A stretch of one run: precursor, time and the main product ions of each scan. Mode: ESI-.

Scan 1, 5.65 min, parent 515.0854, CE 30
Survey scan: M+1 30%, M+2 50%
BEGIN PEAKS
347.0114 (1000)
348.0143 (76)
461.0193 (36)
461.0960 (223)
462.1025 (47)
469.2147 (40)
END PEAKS

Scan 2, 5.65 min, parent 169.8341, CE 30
BEGIN PEAKS
109.8790 (58)
125.0243 (319)
132.8684 (261)
134.8656 (1000)
169.8343 (381)
END PEAKS

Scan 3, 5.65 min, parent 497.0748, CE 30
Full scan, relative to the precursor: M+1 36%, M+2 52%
BEGIN PEAKS
94.9811 (60)
100.9336 (43)
116.9288 (53)
274.8801 (50)
347.0119 (69)
461.0152 (64)
461.0983 (1000)
462.0981 (165)
END PEAKS

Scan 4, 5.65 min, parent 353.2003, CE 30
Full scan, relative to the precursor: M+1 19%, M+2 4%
BEGIN PEAKS
96.9603 (54)
353.2007 (1000)
END PEAKS

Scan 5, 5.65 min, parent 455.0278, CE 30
BEGIN PEAKS
69.9649 (120)
73.8953 (105)
82.0560 (120)
100.9339 (164)
245.8679 (118)
289.7483 (131)
391.2334 (931)
409.2455 (1000)
410.2469 (122)
419.0556 (137)
END PEAKS

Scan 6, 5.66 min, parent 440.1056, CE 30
BEGIN PEAKS
116.9289 (204)
269.0341 (1000)
270.0360 (415)
271.0315 (493)
272.0346 (115)
354.2036 (168)
END PEAKS

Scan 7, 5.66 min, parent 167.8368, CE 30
BEGIN PEAKS
43.5858 (69)
43.7820 (64)
45.5415 (63)
60.8725 (63)
132.8681 (1000)
167.8360 (288)
END PEAKS

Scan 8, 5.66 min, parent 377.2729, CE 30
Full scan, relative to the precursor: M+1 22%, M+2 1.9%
BEGIN PEAKS
66.9492 (281)
78.9042 (292)
116.9288 (1000)
250.1156 (264)
315.6721 (326)
325.0616 (297)
END PEAKS

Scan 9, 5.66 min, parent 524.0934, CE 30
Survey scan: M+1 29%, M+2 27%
BEGIN PEAKS
61.9885 (1000)
176.2017 (105)
181.9107 (129)
367.8024 (109)
391.2327 (473)
392.2342 (128)
END PEAKS

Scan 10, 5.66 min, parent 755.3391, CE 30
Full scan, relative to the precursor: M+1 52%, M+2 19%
BEGIN PEAKS
279.2321 (93)
312.8801 (44)
353.1462 (56)
353.2007 (1000)
354.2018 (62)
END PEAKS

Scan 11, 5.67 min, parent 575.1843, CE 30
BEGIN PEAKS
129.0557 (66)
173.0461 (333)
238.9902 (72)
274.8813 (1000)
275.8824 (74)
388.9667 (646)
389.9673 (109)
406.9785 (279)
476.6577 (78)
END PEAKS

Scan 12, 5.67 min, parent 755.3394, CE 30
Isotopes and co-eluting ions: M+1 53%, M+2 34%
BEGIN PEAKS
279.2323 (89)
353.2000 (1000)
354.2054 (361)
418.9913 (48)
END PEAKS

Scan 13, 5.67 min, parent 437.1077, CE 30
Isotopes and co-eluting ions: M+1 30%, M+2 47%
BEGIN PEAKS
175.1202 (32)
201.9001 (42)
269.0340 (1000)
270.0357 (107)
353.2016 (273)
375.8362 (32)
401.1313 (47)
END PEAKS

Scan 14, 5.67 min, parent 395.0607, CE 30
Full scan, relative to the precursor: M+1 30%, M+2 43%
BEGIN PEAKS
59.0140 (1000)
128.8446 (266)
222.9615 (341)
359.0794 (325)
END PEAKS

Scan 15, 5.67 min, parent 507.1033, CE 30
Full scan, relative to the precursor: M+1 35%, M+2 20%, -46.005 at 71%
BEGIN PEAKS
75.9889 (68)
103.0160 (68)
119.9231 (71)
214.0888 (64)
461.0976 (1000)
462.1028 (109)
END PEAKS

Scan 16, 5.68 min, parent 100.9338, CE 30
BEGIN PEAKS
73.0296 (16)
100.9338 (1000)
END PEAKS

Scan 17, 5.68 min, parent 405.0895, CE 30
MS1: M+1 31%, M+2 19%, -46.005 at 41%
BEGIN PEAKS
52.7652 (282)
57.0286 (262)
58.7733 (258)
226.9879 (791)
269.0359 (1000)
282.6801 (306)
END PEAKS

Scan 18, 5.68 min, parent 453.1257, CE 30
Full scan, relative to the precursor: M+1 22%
BEGIN PEAKS
100.9337 (536)
116.9287 (541)
180.8907 (1000)
306.7000 (62)
421.1331 (68)
END PEAKS

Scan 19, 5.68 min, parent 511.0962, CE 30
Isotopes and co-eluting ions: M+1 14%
BEGIN PEAKS
59.9036 (357)
76.0679 (382)
103.0596 (393)
163.1177 (511)
325.0467 (1000)
345.0530 (545)
465.0922 (450)
END PEAKS

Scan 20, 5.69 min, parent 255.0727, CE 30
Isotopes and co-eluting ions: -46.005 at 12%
BEGIN PEAKS
79.0343 (261)
98.0250 (392)
156.0766 (335)
177.0073 (288)
219.8459 (1000)
227.0822 (350)
END PEAKS

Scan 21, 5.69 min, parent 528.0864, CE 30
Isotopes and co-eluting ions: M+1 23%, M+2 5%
BEGIN PEAKS
61.9885 (1000)
85.1743 (120)
109.8280 (120)
138.9320 (140)
155.3963 (122)
164.6808 (126)
321.6280 (125)
373.4238 (130)
472.5959 (135)
END PEAKS

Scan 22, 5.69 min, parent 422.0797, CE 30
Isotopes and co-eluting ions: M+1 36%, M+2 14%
BEGIN PEAKS
61.9886 (1000)
71.0684 (272)
99.1246 (248)
102.9414 (267)
104.0633 (284)
112.9664 (272)
140.9360 (247)
353.2019 (714)
354.7577 (253)
END PEAKS

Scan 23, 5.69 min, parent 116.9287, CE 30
BEGIN PEAKS
73.0296 (6)
99.9259 (22)
116.9288 (1000)
END PEAKS

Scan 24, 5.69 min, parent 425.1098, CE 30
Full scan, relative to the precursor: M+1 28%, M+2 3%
BEGIN PEAKS
99.9261 (93)
325.1870 (34)
334.9391 (35)
361.1484 (797)
362.1497 (60)
381.2073 (41)
425.1103 (1000)
END PEAKS

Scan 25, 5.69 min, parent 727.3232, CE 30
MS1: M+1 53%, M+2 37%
BEGIN PEAKS
281.2502 (36)
325.1346 (32)
325.1846 (1000)
326.1877 (78)
END PEAKS

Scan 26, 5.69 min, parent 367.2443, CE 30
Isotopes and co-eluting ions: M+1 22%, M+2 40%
BEGIN PEAKS
52.5710 (820)
64.0022 (839)
86.7375 (808)
159.2976 (864)
164.6679 (835)
358.3564 (1000)
END PEAKS

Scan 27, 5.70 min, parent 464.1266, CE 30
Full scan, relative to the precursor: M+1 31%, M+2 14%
BEGIN PEAKS
61.9885 (1000)
116.9287 (157)
419.0497 (44)
END PEAKS

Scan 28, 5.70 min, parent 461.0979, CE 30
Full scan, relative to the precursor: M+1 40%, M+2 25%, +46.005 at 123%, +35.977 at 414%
BEGIN PEAKS
119.8447 (61)
226.1329 (71)
238.8744 (62)
279.1968 (66)
325.1853 (128)
329.0037 (245)
347.0127 (159)
443.0861 (113)
461.0978 (1000)
END PEAKS

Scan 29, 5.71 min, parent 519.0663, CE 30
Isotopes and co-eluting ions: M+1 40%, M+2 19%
BEGIN PEAKS
115.8545 (366)
118.9451 (378)
120.0571 (382)
121.8323 (339)
144.8144 (372)
315.9585 (362)
348.0111 (433)
349.0103 (1000)
419.0111 (358)
END PEAKS

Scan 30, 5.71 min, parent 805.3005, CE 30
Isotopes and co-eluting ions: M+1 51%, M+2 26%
BEGIN PEAKS
255.2330 (120)
281.2492 (349)
282.2520 (61)
325.1341 (31)
325.1848 (1000)
326.1883 (73)
END PEAKS

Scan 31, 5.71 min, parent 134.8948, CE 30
BEGIN PEAKS
134.0477 (8)
134.8661 (47)
134.8949 (1000)
134.9159 (6)
134.9219 (6)
134.9396 (6)
END PEAKS

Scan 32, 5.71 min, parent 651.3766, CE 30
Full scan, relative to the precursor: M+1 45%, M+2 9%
BEGIN PEAKS
97.0440 (35)
126.9232 (34)
325.1846 (1000)
326.1861 (73)
379.2155 (33)
502.6764 (39)
548.8884 (37)
601.6022 (37)
END PEAKS

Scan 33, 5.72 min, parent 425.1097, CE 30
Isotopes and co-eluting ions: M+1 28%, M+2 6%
BEGIN PEAKS
54.0742 (40)
99.9261 (205)
177.1743 (40)
287.8590 (42)
361.1482 (1000)
362.1509 (591)
363.1518 (62)
381.2078 (62)
425.1102 (1000)
END PEAKS

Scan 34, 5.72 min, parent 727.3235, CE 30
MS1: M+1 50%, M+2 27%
BEGIN PEAKS
177.0914 (39)
279.2352 (31)
281.2491 (82)
311.2990 (40)
325.1845 (1000)
326.1878 (418)
327.1844 (236)
608.2896 (31)
END PEAKS

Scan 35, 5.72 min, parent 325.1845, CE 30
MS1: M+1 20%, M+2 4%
BEGIN PEAKS
183.0132 (5)
325.1846 (1000)
END PEAKS

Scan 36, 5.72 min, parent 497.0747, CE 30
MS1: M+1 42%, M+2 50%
BEGIN PEAKS
72.9952 (210)
125.1317 (226)
387.1690 (230)
461.0941 (1000)
462.0966 (231)
481.0696 (227)
END PEAKS

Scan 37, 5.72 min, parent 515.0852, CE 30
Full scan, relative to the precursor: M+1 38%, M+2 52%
BEGIN PEAKS
347.0115 (1000)
348.0143 (84)
436.2036 (32)
461.0991 (173)
END PEAKS

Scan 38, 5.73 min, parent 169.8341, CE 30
BEGIN PEAKS
116.0912 (50)
125.0250 (188)
132.8681 (280)
134.8655 (1000)
139.9420 (52)
169.8340 (383)
END PEAKS

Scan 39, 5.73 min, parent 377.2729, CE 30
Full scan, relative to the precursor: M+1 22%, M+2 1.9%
BEGIN PEAKS
116.9287 (399)
241.2186 (220)
293.1790 (1000)
297.0473 (159)
END PEAKS

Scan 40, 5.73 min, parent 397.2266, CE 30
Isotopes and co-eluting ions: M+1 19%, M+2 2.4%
BEGIN PEAKS
96.9603 (39)
397.2274 (1000)
END PEAKS

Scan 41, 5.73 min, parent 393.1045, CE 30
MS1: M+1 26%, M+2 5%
BEGIN PEAKS
100.9338 (426)
116.9288 (725)
180.8908 (927)
313.1438 (75)
325.1850 (1000)
347.0136 (129)
END PEAKS

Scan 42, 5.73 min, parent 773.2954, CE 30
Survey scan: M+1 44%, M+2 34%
BEGIN PEAKS
281.2490 (210)
282.2534 (34)
283.2642 (53)
293.1795 (1000)
294.1830 (40)
425.1113 (80)
END PEAKS

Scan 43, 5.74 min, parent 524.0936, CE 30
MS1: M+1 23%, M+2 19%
BEGIN PEAKS
61.9884 (1000)
105.9363 (105)
391.2345 (441)
392.2303 (144)
463.3034 (90)
466.3916 (104)
END PEAKS

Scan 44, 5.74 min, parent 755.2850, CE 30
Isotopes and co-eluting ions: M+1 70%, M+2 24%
BEGIN PEAKS
85.0026 (34)
101.0002 (35)
279.2337 (57)
293.1380 (46)
293.1797 (1000)
294.1845 (96)
339.3270 (47)
392.4235 (33)
404.6555 (34)
509.4099 (40)
616.6873 (34)
END PEAKS

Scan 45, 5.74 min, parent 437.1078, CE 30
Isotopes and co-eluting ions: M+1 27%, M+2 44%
BEGIN PEAKS
120.9603 (427)
269.0341 (1000)
270.0359 (72)
401.1326 (81)
END PEAKS

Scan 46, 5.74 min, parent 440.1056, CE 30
BEGIN PEAKS
56.9253 (806)
249.0591 (788)
358.9292 (1000)
402.7079 (887)
409.2572 (874)
END PEAKS

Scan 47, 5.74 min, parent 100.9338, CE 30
BEGIN PEAKS
73.0296 (14)
100.9338 (1000)
END PEAKS

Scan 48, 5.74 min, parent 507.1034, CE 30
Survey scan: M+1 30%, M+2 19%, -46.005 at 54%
BEGIN PEAKS
54.0492 (56)
394.1721 (65)
461.0982 (1000)
462.1018 (150)
END PEAKS

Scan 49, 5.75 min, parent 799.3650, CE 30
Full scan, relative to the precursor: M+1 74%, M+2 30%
BEGIN PEAKS
116.9286 (80)
168.0432 (168)
283.2662 (32)
293.1811 (51)
307.2674 (68)
397.2269 (1000)
398.2305 (84)
END PEAKS

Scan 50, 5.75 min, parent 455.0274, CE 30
BEGIN PEAKS
79.8940 (66)
126.0639 (65)
163.1877 (68)
325.1862 (96)
391.2346 (1000)
397.2288 (298)
409.2455 (740)
END PEAKS

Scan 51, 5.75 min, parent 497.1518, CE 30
BEGIN PEAKS
100.9337 (546)
116.9287 (534)
180.8905 (1000)
255.1613 (126)
461.0972 (799)
462.0930 (128)
END PEAKS

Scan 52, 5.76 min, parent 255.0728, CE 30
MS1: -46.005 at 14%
BEGIN PEAKS
56.7122 (894)
80.2158 (976)
93.3305 (847)
106.7396 (1000)
189.8511 (874)
END PEAKS

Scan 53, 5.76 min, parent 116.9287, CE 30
BEGIN PEAKS
99.9260 (20)
116.9288 (1000)
END PEAKS

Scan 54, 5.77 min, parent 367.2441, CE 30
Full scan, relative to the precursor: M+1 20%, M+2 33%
BEGIN PEAKS
53.7578 (954)
89.9422 (911)
169.5285 (1000)
END PEAKS

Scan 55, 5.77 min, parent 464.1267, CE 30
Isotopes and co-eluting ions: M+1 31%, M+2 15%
BEGIN PEAKS
61.9884 (1000)
116.9288 (67)
419.0502 (35)
END PEAKS

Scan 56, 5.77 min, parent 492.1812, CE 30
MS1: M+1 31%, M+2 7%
BEGIN PEAKS
96.0375 (87)
105.1224 (77)
116.9289 (337)
129.9614 (81)
131.9095 (82)
137.1108 (90)
433.2626 (1000)
434.2655 (519)
456.1315 (117)
END PEAKS

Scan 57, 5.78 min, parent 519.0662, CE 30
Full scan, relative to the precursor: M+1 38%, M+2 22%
BEGIN PEAKS
157.9433 (269)
348.0113 (354)
349.0115 (1000)
350.0105 (282)
END PEAKS

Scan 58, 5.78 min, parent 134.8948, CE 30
BEGIN PEAKS
134.0473 (8)
134.8661 (57)
134.8949 (1000)
134.9158 (6)
134.9220 (6)
134.9393 (6)
END PEAKS

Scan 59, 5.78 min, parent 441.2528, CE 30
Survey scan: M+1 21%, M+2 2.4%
BEGIN PEAKS
96.9601 (29)
441.2533 (1000)
END PEAKS

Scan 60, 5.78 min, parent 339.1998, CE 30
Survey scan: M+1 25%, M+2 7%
BEGIN PEAKS
74.9813 (14)
76.6992 (14)
76.7400 (16)
98.6030 (13)
339.2000 (1000)
END PEAKS

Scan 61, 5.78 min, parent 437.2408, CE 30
BEGIN PEAKS
61.9884 (561)
83.1193 (60)
120.9606 (321)
136.9691 (78)
142.9746 (66)
269.0342 (1000)
END PEAKS

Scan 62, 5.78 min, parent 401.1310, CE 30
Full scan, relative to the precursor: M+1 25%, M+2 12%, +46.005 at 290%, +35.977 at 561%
BEGIN PEAKS
251.0249 (47)
269.0341 (1000)
270.0341 (63)
END PEAKS

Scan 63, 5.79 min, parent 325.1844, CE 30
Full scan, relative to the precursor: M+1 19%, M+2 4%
BEGIN PEAKS
325.0843 (9)
325.1846 (1000)
325.2859 (7)
END PEAKS

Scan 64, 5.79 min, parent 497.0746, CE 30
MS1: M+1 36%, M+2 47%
BEGIN PEAKS
62.9045 (171)
79.1121 (174)
349.1057 (191)
461.1004 (1000)
462.0981 (282)
END PEAKS

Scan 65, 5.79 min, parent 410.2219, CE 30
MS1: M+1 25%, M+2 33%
BEGIN PEAKS
152.9964 (938)
325.1856 (361)
391.2358 (1000)
392.2392 (557)
END PEAKS

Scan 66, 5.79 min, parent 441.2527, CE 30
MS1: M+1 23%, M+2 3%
BEGIN PEAKS
96.9602 (68)
103.4726 (11)
441.2534 (1000)
END PEAKS

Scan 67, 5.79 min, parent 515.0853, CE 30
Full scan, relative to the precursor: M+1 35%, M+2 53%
BEGIN PEAKS
347.0112 (1000)
348.0131 (86)
461.0994 (213)
469.2154 (45)
END PEAKS

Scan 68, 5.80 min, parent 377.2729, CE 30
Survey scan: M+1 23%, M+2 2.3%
BEGIN PEAKS
58.4793 (917)
91.7829 (867)
112.6408 (850)
115.6762 (848)
116.9282 (1000)
137.6438 (995)
END PEAKS

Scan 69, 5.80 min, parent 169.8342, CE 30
BEGIN PEAKS
57.9206 (65)
77.9597 (63)
125.0246 (213)
132.8684 (291)
134.8656 (1000)
169.8345 (396)
END PEAKS

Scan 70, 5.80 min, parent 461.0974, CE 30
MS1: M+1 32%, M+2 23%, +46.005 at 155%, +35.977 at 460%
BEGIN PEAKS
329.0023 (287)
347.0119 (82)
443.0887 (74)
461.0982 (1000)
END PEAKS

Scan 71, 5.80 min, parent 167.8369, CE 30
BEGIN PEAKS
132.8681 (1000)
167.8369 (328)
END PEAKS

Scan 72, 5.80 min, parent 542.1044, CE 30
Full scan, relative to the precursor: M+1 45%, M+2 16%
BEGIN PEAKS
61.9884 (1000)
100.9339 (162)
116.9289 (214)
180.8901 (435)
222.0097 (86)
391.9682 (93)
513.5066 (91)
END PEAKS

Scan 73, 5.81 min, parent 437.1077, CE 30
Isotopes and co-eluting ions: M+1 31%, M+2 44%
BEGIN PEAKS
61.9885 (288)
269.0342 (1000)
270.0363 (84)
401.1328 (62)
END PEAKS

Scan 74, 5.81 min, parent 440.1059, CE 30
BEGIN PEAKS
61.9887 (407)
67.9736 (432)
77.0569 (460)
96.9604 (810)
237.0060 (419)
269.0350 (1000)
270.0373 (646)
351.9503 (386)
END PEAKS

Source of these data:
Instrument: Thermo Orbitrap Exploris 120
Study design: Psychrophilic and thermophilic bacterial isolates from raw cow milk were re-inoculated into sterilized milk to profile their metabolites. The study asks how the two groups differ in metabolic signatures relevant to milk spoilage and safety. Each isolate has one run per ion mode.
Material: sterilized milk culture
Treatment: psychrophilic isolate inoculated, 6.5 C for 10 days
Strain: isolate D73
Method: negative ion mode
Group: psychrophile
Project: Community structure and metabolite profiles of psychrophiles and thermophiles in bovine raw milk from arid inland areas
